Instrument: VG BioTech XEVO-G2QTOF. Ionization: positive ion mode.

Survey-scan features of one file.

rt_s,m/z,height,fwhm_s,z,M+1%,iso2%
23,97.967,2.5e1,4,-,-,-
50,122.924,1.2e3,3,-,-,-
57,381.081,1.1e3,4,-,-,-
58,382.078,1.6e2,6,-,-,-
58,383.076,1.3e2,5,-,-,-
66,116.016,4.4e1,2,-,-,-
67,179.048,9.6e1,5,-,-,-
68,308.088,1.0e2,3,-,-,-
73,68.996,1.2e2,5,-,-,-
74,111.011,6.4e1,6,-,-,-
82,116.016,7.2e1,6,-,-,-
84,308.087,4.0e2,7,-,-,-
84,130.049,1.3e2,2,-,-,-
85,179.047,4.9e2,4,-,-,-
85,162.020,2.4e2,4,-,-,-
85,144.011,1.0e2,5,-,-,-
85,76.017,6.4e1,2,-,-,-
85,233.058,1.6e2,5,-,-,-
86,84.042,6.3e1,7,-,-,-
90,68.999,1.5e2,7,-,-,-
90,129.018,7.2e1,6,-,-,-
90,87.006,6.6e1,8,-,-,-
101,84.045,4.8e1,2,-,-,-
108,86.096,2.8e2,3,-,-,-
114,86.099,1.4e2,4,-,-,-
128,163.033,7.7e1,1,-,-,-
132,117.035,1.3e2,2,-,-,-
133,89.108,2.0e2,3,-,-,-
133,135.043,1.7e2,3,-,-,-
133,251.139,9.3e2,3,-,-,-
133,145.029,1.6e2,4,-,-,-
133,163.039,8.0e2,4,1,11,-
133,72.078,4.6e1,3,-,-,-
135,72.081,1.3e2,3,-,-,-
136,131.047,6.6e1,3,-,-,-
136,120.080,1.6e3,2,-,-,-
136,166.084,3.2e2,3,-,-,-
136,149.060,4.0e1,2,-,-,-
145,234.109,2.3e2,2,-,-,-
145,163.039,1.5e3,3,-,-,-
145,117.033,2.2e2,2,-,-,-
145,252.144,2.0e2,3,-,-,-
146,145.029,2.4e2,3,-,-,-
146,89.038,1.1e2,3,-,-,-
146,164.045,1.3e2,2,-,-,-
146,145.025,2.7e2,1,-,-,-
146,72.080,2.1e2,1,-,-,-
146,89.108,1.8e2,2,-,-,-
146,164.041,1.4e2,1,-,-,-
146,251.138,1.3e3,3,-,-,-
146,135.044,3.8e2,1,-,-,-
146,234.114,2.6e2,3,-,-,-
146,72.084,7.6e1,2,-,-,-
160,709.195,2.4e2,1,-,-,-
161,145.029,1.7e2,3,-,-,-
164,517.132,9.1e1,1,-,-,-
165,175.061,9.7e1,1,-,-,-
166,709.189,9.4e1,2,1,59,-
166,163.039,7.4e1,1,-,-,-
166,691.173,6.5e1,2,-,-,-
166,709.211,1.2e2,1,-,-,-
168,188.071,2.5e2,1,-,-,-
168,146.061,2.4e2,3,-,-,-
172,692.202,7.2e1,3,-,-,-
172,163.039,5.0e2,4,-,-,-
172,710.213,1.2e2,2,-,-,-
172,139.040,4.7e1,4,-,-,-
173,337.099,1.5e2,2,-,-,-
173,297.078,6.3e1,5,-,-,-
173,175.059,5.5e1,3,-,-,-
173,518.148,2.2e1,4,-,-,-
173,447.114,3.5e2,5,1,28,-
174,355.111,4.0e1,4,-,-,-
174,499.130,1.4e2,3,-,-,-
174,709.235,3.6e1,3,-,-,-
174,269.085,4.2e1,2,-,-,-
174,691.190,1.6e2,5,-,-,-
175,325.066,3.7e1,1,-,-,-
176,303.055,5.5e2,1,-,-,-
177,465.103,4.5e2,1,-,-,-
177,304.052,8.1e1,2,-,-,-
177,303.049,5.4e2,1,-,-,-
178,466.108,4.2e1,2,-,-,-
183,79.052,3.6e1,2,-,-,-
184,89.039,7.5e2,2,-,-,-
185,145.028,1.7e3,5,1,9,2
185,135.044,1.3e3,5,1,12,-
185,117.033,1.3e3,4,-,-,-
185,107.048,3.4e2,5,-,-,-
185,77.037,5.7e1,3,-,-,-
185,163.039,4.0e3,5,1,11,-
186,89.038,6.9e2,5,1,9,-
186,146.029,1.2e2,3,-,-,-
186,118.033,9.9e1,3,-,-,-
187,136.051,7.5e1,4,-,-,-
199,163.039,1.2e2,1,-,-,-
203,89.036,2.7e2,1,-,-,-
203,164.039,1.0e2,4,-,-,-
203,145.028,4.3e2,3,1,12,-
203,135.047,2.6e2,2,-,-,-
203,135.040,1.9e2,4,-,-,-
203,90.041,6.1e1,1,-,-,-
204,163.038,1.4e3,4,-,-,-
204,117.032,3.0e2,4,-,-,-
205,89.038,3.6e2,2,-,-,-
207,96.079,1.3e2,1,-,-,-
211,235.181,1.2e3,3,-,-,-
212,87.095,4.3e1,3,-,-,-
212,86.096,9.5e2,4,1,8,-
212,236.182,2.2e2,2,-,-,-
219,933.250,2.6e2,2,1,47,-
220,932.233,4.5e2,4,-,-,-
220,933.271,1.1e2,1,-,-,-
220,804.203,6.2e1,1,-,-,-
220,639.133,5.2e1,1,-,-,-
220,932.253,3.3e2,2,-,-,-
220,852.295,1.0e2,1,-,-,-
221,933.242,2.9e2,1,-,-,-
225,917.245,3.3e2,1,-,-,-
225,788.203,4.1e1,1,-,-,-
226,224.164,1.5e3,3,-,-,-
227,93.070,1.3e2,1,-,-,-
227,124.111,5.2e2,3,-,-,-
228,93.068,1.6e2,2,-,-,-
234,465.103,1.6e2,2,1,25,-
234,129.056,1.1e2,2,-,-,-
235,303.050,1.4e3,3,1,16,-
236,85.027,4.4e1,3,-,-,-
245,303.050,2.3e3,3,-,-,-
245,257.045,9.8e1,3,-,-,-
245,304.070,7.6e1,2,-,-,-
245,137.025,5.4e1,3,-,-,-
245,229.051,2.0e2,1,-,-,-
247,287.055,1.1e4,3,1,17,3
247,449.108,2.8e3,3,1,33,7
248,153.017,1.8e2,7,-,-,-
248,286.052,7.8e1,1,-,-,-
251,449.116,5.9e2,1,-,-,-
252,288.063,1.1e2,2,-,-,-
257,609.166,2.0e2,3,-,-,-
257,627.174,9.9e1,3,-,-,-
257,511.202,7.0e1,3,-,-,-
258,530.216,6.0e1,1,-,-,-
266,509.172,1.0e2,2,-,-,-
266,648.190,1.5e2,3,-,-,-
266,648.205,3.4e2,2,-,-,-
270,271.060,1.2e3,2,1,17,-
270,433.114,3.4e2,2,-,-,-
274,301.070,5.8e2,2,-,-,-
275,464.119,6.3e1,1,-,-,-
275,463.132,1.5e2,3,-,-,-
279,633.243,4.9e1,2,-,-,-
280,632.209,1.8e2,2,1,35,-
285,493.190,2.4e1,1,-,-,-
285,818.277,4.1e2,3,1,56,-
285,820.313,4.5e1,3,-,-,-
286,689.239,1.4e2,2,-,-,-
289,834.276,2.2e3,2,1,36,-
290,145.064,2.7e2,1,-,-,-
290,837.266,7.7e1,3,-,-,-
290,145.059,2.1e2,2,-,-,-
290,687.212,4.1e1,2,-,-,-
291,834.254,4.4e2,2,-,-,-
293,777.254,5.6e2,2,-,-,-
298,834.260,1.8e2,3,-,-,-
311,481.179,7.3e1,2,-,-,-
319,452.178,4.0e1,2,-,-,-
320,591.153,5.0e2,3,1,30,-
320,475.175,2.4e2,5,-,-,-
322,465.185,5.6e1,6,-,-,-
326,565.215,2.2e2,2,-,-,-
326,565.192,8.6e1,2,-,-,-
327,566.221,9.0e1,2,-,-,-
331,510.177,1.1e2,6,-,-,-
331,481.191,2.0e2,3,-,-,-
332,527.192,1.4e3,6,-,-,-
334,492.174,3.6e1,4,-,-,-
343,509.187,1.1e2,3,-,-,-
343,510.186,6.0e1,4,-,-,-
349,597.197,2.0e2,3,-,-,-
352,465.188,1.0e2,4,-,-,-
353,483.200,1.1e3,5,-,-,-
353,609.163,4.9e2,7,1,64,-
353,493.185,1.7e2,6,-,-,-
353,466.189,6.4e1,3,-,-,-
353,512.193,3.5e1,3,-,-,-
355,610.181,5.5e1,7,-,-,-
358,511.200,6.7e1,2,-,-,-
362,491.163,1.8e2,2,-,-,-
362,509.162,1.5e2,1,-,-,-
362,491.173,2.9e2,2,-,-,-
362,492.186,9.9e1,2,-,-,-
363,509.187,2.3e2,1,1,34,-
379,423.281,7.8e1,1,-,-,-
380,509.168,1.0e2,2,-,-,-
384,249.128,9.8e1,1,-,-,-
398,494.203,6.0e1,2,-,-,-
399,527.190,4.4e2,1,1,56,-
399,491.175,1.1e2,2,-,-,-
399,491.150,4.1e1,2,-,-,-
400,528.186,8.7e1,2,-,-,-
463,494.187,2.4e2,3,-,-,-
463,512.210,2.0e2,2,-,-,-
463,475.175,1.6e2,1,-,-,-
463,143.090,2.9e1,2,-,-,-
464,511.198,1.2e3,4,1,34,15
464,493.186,7.1e2,3,-,-,-
464,185.092,2.5e1,2,-,-,-
465,512.214,1.3e2,1,-,-,-
465,475.164,5.0e1,3,-,-,-
653,267.261,7.2e1,3,-,-,-
655,109.101,7.0e1,3,-,-,-
663,84.082,4.7e1,9,-,-,-
674,84.079,3.5e1,14,-,-,-
677,143.124,5.4e1,8,-,-,-
680,111.077,1.1e2,6,-,-,-
682,142.122,6.1e2,35,-,-,-
696,84.081,5.0e1,6,-,-,-
702,111.080,9.2e1,14,-,-,-
707,111.076,3.8e1,4,-,-,-
712,111.081,6.1e1,9,-,-,-
712,101.070,4.0e1,3,-,-,-
719,143.121,5.5e1,6,-,-,-
726,111.076,3.8e1,11,-,-,-
734,111.080,1.1e2,12,-,-,-
736,84.080,3.6e1,10,-,-,-
743,143.128,1.3e2,6,-,-,-
750,111.079,6.2e1,4,-,-,-
753,101.071,4.7e1,15,-,-,-
758,103.954,3.6e1,10,-,-,-
762,142.123,6.1e2,7,1,9,-
788,117.933,2.1e1,6,-,-,-
817,97.970,3.8e1,3,-,-,-
824,97.970,3.6e1,7,-,-,-
881,97.970,4.0e1,2,-,-,-
